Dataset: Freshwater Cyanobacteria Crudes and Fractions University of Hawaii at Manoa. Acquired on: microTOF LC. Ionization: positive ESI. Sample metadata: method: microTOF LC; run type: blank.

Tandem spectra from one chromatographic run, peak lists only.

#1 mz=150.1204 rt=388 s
106.064, 378
107.068, 416
108.077, 454
108.892, 265
109.085, 303
119.063, 202
120.075, 1488
121.082, 706
132.081, 315
133.079, 315
134.088, 4689
135.097, 9999
136.101, 1930
148.107, 341
150.120, 3745

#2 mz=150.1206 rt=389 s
95.079, 478
106.062, 1006
107.071, 396
111.091, 231
120.075, 3217
121.082, 1155
122.094, 446
134.091, 4143
135.097, 9999
136.103, 1056
150.121, 7377

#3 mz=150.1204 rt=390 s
93.064, 601
107.076, 521
120.076, 2285
121.079, 882
122.052, 561
133.079, 341
134.088, 4448
135.098, 9999
136.099, 1302
136.945, 281
141.890, 200
148.107, 501
150.120, 6874

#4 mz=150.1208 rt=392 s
93.069, 405
107.068, 989
117.062, 465
120.074, 1904
121.082, 360
134.091, 1949
135.098, 9999
136.096, 510
148.114, 345
150.121, 5771

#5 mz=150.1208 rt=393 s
91.052, 353
94.063, 1041
104.052, 388
106.057, 970
107.071, 582
118.057, 600
119.063, 353
120.076, 1499
121.082, 987
134.089, 9999
135.097, 7846
136.100, 1799
150.120, 7494

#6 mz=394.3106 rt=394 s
179.010, 1299
181.208, 433
194.086, 519
198.094, 1255
203.123, 1082
217.994, 303
266.135, 866
271.013, 1125
279.111, 390
281.138, 346
310.164, 995
332.931, 995
335.284, 1125
373.195, 433
373.294, 1299
392.375, 433
394.312, 9999

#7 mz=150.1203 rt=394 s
92.052, 361
93.064, 706
107.064, 502
119.063, 518
120.077, 1398
121.089, 330
122.108, 597
123.096, 581
132.176, 204
134.090, 5449
135.097, 9999
135.984, 235
136.101, 1398
148.107, 345
150.119, 4975

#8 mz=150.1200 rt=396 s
107.080, 543
120.074, 2842
121.117, 223
122.094, 515
134.091, 3398
135.097, 9999
136.107, 891
150.121, 7773

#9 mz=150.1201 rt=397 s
94.075, 412
105.055, 359
108.899, 346
117.075, 425
120.075, 2261
132.059, 292
134.089, 3498
135.098, 9999
136.106, 731
138.081, 386
148.099, 612
150.120, 5888

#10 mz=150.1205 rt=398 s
93.058, 523
94.063, 501
106.064, 654
107.084, 457
108.075, 806
116.986, 545
118.057, 501
120.073, 1394
122.059, 1263
132.061, 784
134.089, 9149
134.977, 240
135.098, 9999
136.120, 784
136.930, 261
150.121, 7690

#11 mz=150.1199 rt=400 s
103.053, 398
106.057, 236
118.057, 280
120.074, 3476
121.082, 442
132.073, 486
134.090, 5375
135.098, 9999
136.100, 942
136.826, 589
148.099, 471
150.120, 4934

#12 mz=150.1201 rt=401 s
106.057, 603
107.060, 619
119.067, 391
120.075, 1710
121.085, 456
134.090, 5878
135.098, 9379
136.099, 1221
144.935, 277
150.121, 9999

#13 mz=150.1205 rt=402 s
91.052, 351
92.058, 301
107.066, 664
108.075, 226
119.065, 564
120.074, 614
121.084, 551
123.089, 376
134.090, 4760
135.098, 9999
136.096, 915
150.121, 5952

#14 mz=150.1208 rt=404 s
107.064, 383
108.075, 383
115.050, 355
116.043, 255
119.084, 284
120.074, 1929
121.077, 922
124.074, 326
134.089, 3801
135.098, 9999
135.168, 383
136.100, 1290
139.011, 269
139.124, 326
150.119, 5732

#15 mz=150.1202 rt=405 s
93.070, 334
105.049, 859
107.064, 366
108.069, 445
120.079, 1415
121.080, 604
121.897, 207
134.090, 8920
135.098, 9999
136.103, 1431
137.106, 366
148.107, 350
150.119, 7807

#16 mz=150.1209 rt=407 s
91.052, 454
94.057, 437
105.055, 218
106.057, 740
117.062, 437
118.057, 857
120.075, 3816
133.079, 370
134.091, 5161
134.886, 185
135.097, 7900
136.100, 773
138.089, 353
141.821, 202
148.107, 353
150.120, 9999

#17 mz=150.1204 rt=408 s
91.047, 516
93.063, 805
96.070, 415
106.057, 289
108.069, 264
118.064, 340
120.075, 2881
122.092, 377
132.073, 214
134.090, 3244
135.098, 9999
136.098, 1333
148.099, 340
150.120, 4326

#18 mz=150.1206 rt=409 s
91.052, 296
93.064, 461
106.064, 363
107.064, 1252
120.075, 1450
121.084, 906
122.087, 576
134.091, 6342
134.946, 198
135.098, 9701
136.044, 280
136.096, 1417
137.102, 428
138.081, 428
148.107, 214
150.121, 9999

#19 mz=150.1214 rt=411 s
105.049, 429
107.057, 319
108.069, 263
119.063, 222
120.075, 1551
121.075, 208
134.088, 4973
135.098, 9999
136.101, 1759
150.119, 6396

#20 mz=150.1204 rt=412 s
94.069, 406
104.045, 459
105.057, 442
120.075, 1431
121.082, 459
132.073, 989
134.090, 9999
135.097, 9857
136.098, 1997
138.087, 459
150.121, 8920

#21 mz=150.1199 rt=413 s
91.052, 210
104.045, 315
105.049, 300
117.048, 495
118.064, 420
120.076, 2697
121.086, 480
134.091, 6669
135.099, 9999
136.100, 1064
148.107, 465
150.121, 7841

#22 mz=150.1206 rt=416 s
103.046, 315
106.057, 367
107.039, 551
108.075, 367
118.059, 459
119.063, 472
120.072, 1929
121.082, 840
134.089, 4841
135.098, 9999
135.955, 210
136.095, 1444
138.081, 276
150.120, 6323

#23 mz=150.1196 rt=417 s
93.064, 417
106.057, 323
117.048, 323
118.057, 954
120.073, 1949
122.091, 282
124.060, 309
128.964, 255
134.091, 4087
135.098, 9999
136.100, 860
150.120, 7499

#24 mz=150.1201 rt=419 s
94.063, 290
100.890, 266
103.046, 351
107.064, 302
108.075, 399
117.058, 363
118.064, 290
119.065, 556
120.076, 2019
121.075, 218
122.052, 568
134.091, 4704
135.097, 9999
136.099, 1113
138.089, 266
148.107, 302
150.121, 6469

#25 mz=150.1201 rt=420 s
71.882, 278
107.064, 253
120.074, 1767
121.089, 253
133.079, 454
134.089, 6894
135.099, 9999
136.100, 278
138.081, 328
150.120, 6537

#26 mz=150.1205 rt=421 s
93.067, 280
106.057, 315
107.064, 652
108.075, 350
115.002, 245
117.981, 326
120.075, 2995
121.084, 350
122.087, 326
134.088, 5082
135.099, 9999
136.100, 1166
148.103, 221
150.120, 3996

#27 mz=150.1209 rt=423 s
95.067, 469
107.064, 871
108.069, 281
120.076, 2198
132.051, 308
134.090, 5644
135.098, 9999
136.100, 2118
137.102, 295
150.121, 6396

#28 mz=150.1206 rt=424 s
95.067, 214
106.057, 454
109.052, 328
118.064, 328
120.078, 1412
121.019, 240
121.082, 366
122.090, 366
134.090, 5952
134.147, 202
135.097, 9999
136.101, 769
148.114, 353
150.121, 7338

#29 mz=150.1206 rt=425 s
107.074, 311
108.072, 357
117.062, 1001
120.076, 1450
121.081, 656
122.094, 288
134.089, 3833
135.097, 9999
136.104, 840
137.102, 380
147.100, 322
150.120, 4855

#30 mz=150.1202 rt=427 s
93.064, 356
95.067, 273
107.071, 249
108.069, 213
119.067, 213
120.076, 3381
121.086, 617
134.090, 4626
135.098, 9999
136.102, 1423
138.974, 261
150.120, 8017
